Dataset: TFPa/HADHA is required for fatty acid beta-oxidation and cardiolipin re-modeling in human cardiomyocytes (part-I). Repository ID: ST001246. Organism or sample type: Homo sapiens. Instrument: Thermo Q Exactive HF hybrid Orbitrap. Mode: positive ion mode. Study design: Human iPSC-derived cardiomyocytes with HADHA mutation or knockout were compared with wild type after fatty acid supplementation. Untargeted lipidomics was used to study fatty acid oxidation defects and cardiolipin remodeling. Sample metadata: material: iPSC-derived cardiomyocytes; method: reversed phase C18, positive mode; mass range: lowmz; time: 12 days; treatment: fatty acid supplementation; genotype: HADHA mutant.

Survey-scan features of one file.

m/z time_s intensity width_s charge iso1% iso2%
932.855 598 2.3e5 7 - - -
141.000 599 3.3e6 20 - - -
214.074 599 4.4e5 7 - - -
301.195 599 2.1e5 2 - - -
752.712 600 5.7e5 5 1 50 -
944.855 600 7.7e5 5 1 30 -
858.755 600 5.6e5 4 1 63 -
218.188 600 5.1e5 5 2 18 -
935.683 600 2.5e5 5 1 68 -
152.047 600 2.4e5 7 - - -
218.446 600 2.2e5 4 - - -
690.618 601 3.3e6 4 1 50 13
875.780 601 2.7e6 5 1 17 -
956.863 601 1.8e6 5 1 58 26
479.392 601 1.4e6 98 - - -
884.770 601 1.0e6 5 1 55 -
910.786 601 7.3e5 9 - - -
893.699 601 5.6e5 5 1 54 -
919.715 601 4.9e5 5 - - -
955.851 601 4.2e5 5 - - -
929.835 601 4.1e5 4 - - -
914.816 601 3.4e5 5 - - -
218.439 601 3.3e5 5 - - -
906.750 601 2.9e5 2 - - -
961.700 601 2.7e5 3 - - -
941.834 601 2.3e5 4 - - -
695.574 601 2.9e5 3 - - -
135.084 602 5.0e5 5 - - -
304.210 602 3.5e5 3 - - -
138.091 602 2.4e5 4 - - -
1005.787 602 5.9e5 8 - - -
717.637 602 4.7e5 4 1 41 -
911.789 602 4.6e5 8 - - -
1032.895 603 6.8e5 7 1 72 -
969.731 603 2.8e5 5 1 82 -
436.342 603 2.6e5 3 - - -
995.744 603 2.4e5 4 - - -
979.772 604 2.4e6 6 - - -
716.634 604 9.4e5 4 - - -
1019.883 604 7.9e5 6 - - -
1045.899 604 6.0e5 6 - - -
1003.843 604 4.7e5 8 - - -
1058.910 604 4.2e5 5 1 81 -
1006.791 604 3.9e5 10 1 54 -
1070.910 604 2.4e5 3 - - -
782.723 604 2.3e5 4 - - -
279.145 604 3.0e5 10 - - -
170.096 604 2.9e5 4 - - -
214.070 604 2.4e5 4 - - -
214.101 605 9.1e5 6 - - -
279.152 605 7.6e5 5 - - -
214.105 605 4.1e5 13 - - -
301.195 605 2.3e5 2 - - -
980.775 605 1.6e6 6 1 33 13
1018.880 605 1.2e6 9 - - -
1044.895 605 7.1e5 6 - - -
808.739 605 5.7e5 6 1 68 24
1004.859 605 2.4e5 2 - - -
237.196 606 2.6e5 6 - - -
1046.903 606 2.5e5 3 - - -
890.817 606 4.9e5 5 1 79 -
978.836 606 4.7e5 6 - - -
269.226 607 4.7e5 4 - - -
898.890 607 3.0e5 5 - - -
834.754 608 1.4e6 5 1 61 20
917.836 608 1.2e6 5 - - -
849.764 608 1.1e6 5 - - -
825.695 608 7.4e5 5 1 60 -
931.850 608 5.4e5 5 1 42 -
904.828 608 5.4e5 3 1 35 -
304.210 608 4.0e5 5 - - -
464.373 608 3.3e5 5 - - -
898.682 608 2.5e5 9 - - -
211.685 608 2.5e5 4 - - -
130.164 608 3.0e5 15 - - -
409.383 608 2.3e5 4 - - -
214.109 608 2.3e5 7 - - -
368.270 608 2.2e5 7 - - -
851.710 609 2.7e6 5 1 64 20
916.833 609 1.7e6 5 - - -
930.844 609 9.0e5 5 - - -
868.686 609 2.1e5 3 - - -
131.162 609 3.3e6 11 - - -
121.028 609 3.4e5 9 - - -
213.191 609 3.1e5 5 - - -
867.683 609 2.4e5 2 - - -
367.267 610 1.6e6 149 - - -
918.841 610 4.1e5 5 1 19 -
860.770 610 1.2e6 9 1 64 27
888.795 610 2.3e5 9 - - -
906.788 610 2.2e5 4 - - -
216.095 611 7.8e5 134 - - -
214.147 611 2.4e5 3 - - -
213.233 611 2.4e5 2 - - -
447.347 611 3.3e5 5 - - -
716.634 612 7.1e5 5 1 56 -
971.739 612 2.6e5 8 1 93 -
936.801 612 5.5e5 5 1 70 19
880.734 612 2.7e5 3 - - -
1052.863 613 6.3e5 5 - - -
603.534 613 5.4e5 3 - - -
218.195 613 4.4e5 5 - - -
946.733 613 4.2e5 6 - - -
1020.895 613 2.7e6 8 1 64 35
954.842 613 1.2e6 6 1 53 -
957.865 613 1.1e6 5 - - -
1034.910 613 9.4e5 9 1 71 34
984.885 613 9.2e5 5 1 17 -
919.715 613 8.5e5 5 - - -
218.188 613 8.2e5 5 - - -
962.816 613 7.2e5 4 1 40 -
237.700 613 5.9e5 7 - - -
218.439 613 5.6e5 5 - - -
981.865 613 4.9e5 3 - - -
237.951 613 3.9e5 6 - - -
604.538 613 3.8e5 6 - - -
941.831 613 3.7e5 4 - - -
929.835 613 3.4e5 10 - - -
640.603 613 3.4e5 2 - - -
237.707 613 3.3e5 8 - - -
218.446 613 3.3e5 3 - - -
961.698 613 2.6e5 5 1 62 -
237.958 613 2.2e5 7 - - -
304.208 614 4.6e5 3 - - -
906.748 614 4.6e5 5 - - -
828.743 614 2.8e5 2 - - -
135.084 615 5.7e5 11 - - -
1008.895 615 2.7e6 7 1 74 21
224.692 615 2.0e6 5 2 20 -
224.699 615 1.3e6 5 2 18 -
224.943 615 1.2e6 5 - - -
980.864 615 1.1e6 7 - - -
231.447 615 1.1e6 7 - - -
224.950 615 7.8e5 5 - - -
966.842 615 5.3e5 3 - - -
920.718 615 4.8e5 7 - - -
958.870 615 4.1e5 5 - - -
987.714 615 3.2e5 7 - - -
578.523 615 3.0e5 2 - - -
369.351 616 3.3e6 8 - - -
231.196 616 1.7e6 6 2 20 -
1026.849 616 1.4e6 5 1 80 49
231.203 616 9.4e5 7 2 21 -
945.729 616 7.7e5 9 - - -
231.454 616 6.1e5 6 - - -
940.828 616 4.8e5 6 - - -
247.167 616 3.7e5 5 - - -
214.100 616 7.2e5 3 - - -
997.888 616 5.0e5 5 - - -
965.828 616 3.1e5 5 - - -
370.355 617 1.0e6 8 - - -
666.618 617 1.7e6 5 1 47 -
866.817 617 1.3e6 5 1 69 -
214.101 617 8.4e5 5 - - -
801.695 617 6.2e5 5 1 49 -
523.473 617 5.1e5 2 - - -
854.762 617 4.3e5 3 - - -
880.830 617 4.1e5 4 - - -
142.004 618 3.2e5 9 - - -
906.847 618 1.8e6 5 1 63 22
880.776 618 1.2e6 4 1 71 -
982.790 618 9.5e5 4 1 28 -
878.814 618 7.5e5 3 - - -
205.685 618 7.3e5 5 - - -
907.794 618 4.7e5 4 - - -
205.691 618 4.7e5 5 - - -
205.936 618 3.8e5 5 - - -
205.941 618 2.8e5 5 - - -
199.181 618 2.3e5 6 - - -
283.274 619 3.6e5 4 - - -
826.767 620 3.9e5 5 - - -
195.123 620 3.0e5 5 - - -
269.226 620 2.9e5 3 - - -
138.091 620 2.7e5 2 - - -
493.408 620 2.7e5 3 - - -
912.800 620 1.9e6 12 - - -
886.784 620 1.4e6 16 1 63 -
906.792 620 8.5e5 4 - - -
869.699 620 8.1e5 4 1 55 -
890.813 620 6.6e5 5 - - -
549.488 620 6.0e5 6 1 44 -
149.020 620 3.4e5 3 - - -
939.819 621 7.6e5 9 - - -
693.637 621 4.9e5 4 - - -
879.817 621 4.7e5 5 - - -
212.189 621 1.9e6 5 2 16 -
212.195 621 1.3e6 5 - - -
212.439 621 1.2e6 5 - - -
212.446 621 7.3e5 5 - - -
551.504 621 4.3e5 4 - - -
904.828 621 1.7e6 3 1 43 -
577.519 621 9.4e5 6 1 24 -
860.769 621 6.9e5 4 1 55 -
889.795 621 5.8e5 5 - - -
921.858 621 5.5e5 3 - - -
937.700 621 4.6e5 1 - - -
947.872 622 1.2e6 5 - - -
830.759 622 4.5e5 5 - - -
218.692 623 3.0e6 5 2 20 -
218.943 623 1.7e6 5 - - -
931.849 623 1.3e6 4 - - -
304.209 623 9.5e5 2 - - -
692.634 623 9.2e5 5 - - -
575.503 623 8.7e5 5 - - -
913.805 623 1.2e6 11 1 52 56
895.715 623 8.3e5 5 1 57 -
916.829 623 6.7e5 5 1 63 -
904.816 623 2.3e6 3 - - -
218.699 623 1.9e6 5 2 14 -
225.203 623 1.3e6 6 - - -
218.950 623 1.2e6 5 - - -
601.519 623 9.6e5 4 1 22 -
941.826 623 6.4e5 4 - - -
1035.915 623 5.2e5 5 - - -
603.534 623 4.6e5 5 - - -
907.263 623 2.3e5 2 - - -
951.761 623 2.1e5 4 - - -
214.101 624 8.6e5 4 - - -
984.894 625 3.3e6 9 1 74 32
225.196 625 2.3e6 6 2 20 -
981.787 625 1.8e6 8 1 71 -
938.815 625 1.5e6 9 - - -
225.447 625 1.3e6 7 - - -
1021.898 625 1.1e6 5 - - -
957.867 625 9.3e5 5 - - -
1046.912 625 9.2e5 7 1 73 -
225.454 625 8.4e5 7 - - -
1034.913 625 8.0e5 2 - - -
258.097 625 5.0e5 2 - - -
856.776 625 4.9e5 8 - - -
965.832 625 4.7e5 2 - - -
1007.802 625 8.3e5 4 - - -
921.729 625 8.0e5 9 - - -
247.167 625 3.9e5 5 - - -
1072.927 626 3.9e5 7 - - -
1061.929 626 2.7e5 4 - - -
244.204 626 2.2e5 7 - - -
233.112 626 5.4e5 7 - - -
1008.807 626 5.3e5 6 - - -
131.162 627 3.2e6 3 - - -
942.843 627 6.3e5 5 - - -
908.807 627 5.2e5 4 1 86 -
922.734 627 4.7e5 6 1 28 -
124.087 627 3.9e5 5 - - -
780.744 627 3.2e5 4 - - -
772.683 627 3.0e5 3 - - -
1048.920 627 2.5e5 5 - - -
718.650 627 2.7e6 5 1 49 17
882.790 627 6.9e5 10 - - -
304.213 627 5.0e5 5 - - -
265.144 627 2.7e5 5 - - -
1060.926 627 3.3e5 8 - - -
464.373 627 2.8e5 6 - - -
413.266 627 2.4e5 8 - - -
213.191 627 2.2e5 7 - - -
131.163 628 2.6e6 2 - - -
493.408 628 3.7e5 4 - - -
1031.876 628 2.5e5 6 - - -
279.177 628 2.6e5 5 - - -
963.715 628 2.5e5 7 - - -
447.347 629 2.7e5 3 - - -
269.226 629 1.8e6 4 1 25 -
964.830 629 4.7e5 8 - - -
959.828 629 2.6e5 3 - - -
836.770 630 2.8e6 5 1 61 17
1028.864 630 1.9e6 6 1 78 37
810.755 630 9.5e5 3 1 45 -
211.193 630 6.1e5 8 - - -
1021.897 630 3.5e5 4 - - -
943.850 630 2.7e5 2 - - -
663.454 630 2.3e5 6 - - -
279.141 630 3.1e5 3 - - -
806.759 630 3.0e5 3 - - -
867.741 630 2.5e5 3 - - -
163.133 631 3.2e6 9 - - -
170.096 631 2.8e5 4 - - -
121.028 631 2.7e5 3 - - -
158.154 631 2.5e5 6 - - -
368.270 631 2.3e5 3 - - -
990.849 631 3.9e5 7 - - -
323.196 631 2.6e5 4 - - -
160.023 631 5.1e5 3 - - -
233.112 631 4.3e5 4 - - -
138.091 632 2.7e5 9 - - -
480.395 632 2.5e5 7 - - -
153.139 632 2.3e5 4 - - -
393.290 632 3.0e5 7 - - -
195.157 632 2.9e5 6 - - -
142.004 632 2.5e5 9 - - -
214.109 632 2.4e5 4 - - -
991.851 633 4.5e5 3 - - -
1013.925 633 2.2e5 5 - - -
744.665 633 4.3e5 5 1 72 -
212.074 633 3.6e5 10 - - -
1010.911 633 3.2e6 13 1 78 26
888.800 633 2.7e6 10 1 63 20
231.700 633 1.8e6 11 2 23 -
231.951 633 1.2e6 12 - - -
238.204 633 1.1e6 8 2 19 -
231.707 633 1.1e6 11 - - -
927.929 633 7.6e5 7 - - -
231.958 633 7.3e5 6 - - -
238.211 633 6.6e5 7 - - -
1008.892 633 5.9e5 8 - - -
238.462 633 4.3e5 9 - - -
225.454 633 3.5e5 9 - - -
192.138 633 3.1e5 5 - - -
990.731 633 2.6e5 15 - - -
1036.925 634 1.7e6 8 - - -
982.876 634 9.4e5 14 1 77 -
1054.879 634 7.7e5 5 1 79 53
238.454 634 6.7e5 8 - - -
927.710 634 6.5e5 10 - - -
968.860 634 5.4e5 10 - - -
1038.933 634 4.4e5 9 - - -
960.884 634 3.9e5 2 - - -
219.047 634 6.3e5 17 - - -
214.080 635 1.1e6 5 - - -
948.748 635 4.4e5 5 1 35 -
214.101 635 8.6e5 7 - - -
973.761 636 6.2e5 4 1 51 -
1037.929 636 1.3e6 8 - - -
880.743 636 1.1e6 5 - - -
1009.895 636 3.2e5 9 - - -
577.519 636 3.2e5 4 - - -
216.095 636 7.0e5 9 - - -
195.123 636 2.8e5 7 - - -
135.084 637 5.2e5 4 - - -
989.729 637 3.7e5 5 - - -
983.802 637 2.3e6 6 - - -
301.141 637 1.8e6 5 1 18 -
934.824 637 1.1e6 5 1 83 34
281.165 637 8.7e5 18 - - -
324.217 637 5.8e5 8 - - -
230.140 637 3.7e5 3 - - -
961.841 637 3.5e5 3 - - -
413.266 637 3.3e5 3 - - -
244.708 637 2.9e5 7 - - -
532.440 637 2.4e5 4 - - -
830.759 637 2.4e5 5 - - -
995.880 637 2.3e5 9 - - -
338.342 637 2.1e5 3 - - -
381.283 638 6.4e5 16 - - -
338.233 638 3.2e5 6 - - -
991.730 638 2.7e5 4 - - -
922.735 638 2.8e5 8 - - -
965.834 638 2.6e5 5 - - -
963.715 638 2.2e5 4 - - -
984.806 639 1.3e6 6 1 45 -
1048.927 639 1.0e6 6 1 93 -
214.102 639 7.6e5 3 - - -
225.209 639 4.6e5 5 - - -
913.763 639 3.1e5 4 - - -
213.191 639 2.6e5 4 - - -
947.744 639 6.4e5 12 - - -
350.254 639 3.1e5 3 - - -
167.034 640 5.2e5 6 - - -
1010.821 640 2.4e5 3 - - -
856.779 640 2.6e6 4 1 71 49
926.926 640 1.1e6 10 - - -
942.840 640 7.1e5 7 - - -
242.121 640 4.5e5 7 - - -
967.844 640 3.5e5 3 - - -
599.504 640 3.0e5 2 - - -
908.861 641 1.2e6 4 1 74 -
887.745 641 3.9e5 5 1 74 -
829.726 641 1.4e6 4 1 53 -
833.779 641 7.0e5 3 - - -
916.823 642 7.6e5 5 - - -
625.519 642 7.2e5 5 - - -
871.716 642 5.8e5 4 - - -
551.503 642 2.6e6 4 1 37 -
212.699 642 2.4e6 5 2 18 -
940.831 642 2.3e6 7 1 66 -
300.144 642 9.7e5 13 - - -
200.074 642 7.5e5 6 - - -
206.189 642 7.1e5 4 - - -
892.826 642 6.7e5 4 - - -
258.098 642 5.9e5 9 - - -
206.440 642 2.8e5 3 - - -
212.943 643 2.1e6 5 - - -
212.950 643 1.3e6 4 - - -
1009.819 643 7.5e5 5 - - -
206.195 643 4.1e5 4 - - -
932.861 644 2.4e6 5 - - -
219.454 644 2.4e6 5 - - -
917.829 644 1.1e6 6 1 84 -
857.745 644 9.8e5 6 - - -
907.849 644 9.8e5 7 - - -
188.054 644 8.0e5 4 - - -
909.384 644 3.4e5 4 - - -
869.685 644 3.0e5 4 - - -
919.839 645 3.0e5 4 - - -
225.951 645 2.3e6 6 - - -
603.534 645 2.3e6 5 1 37 -
225.958 645 1.5e6 6 - - -
876.931 645 1.4e6 6 - - -
897.731 645 8.1e5 6 1 83 -
225.707 646 2.3e6 6 2 18 -
909.775 646 2.1e6 8 - - -
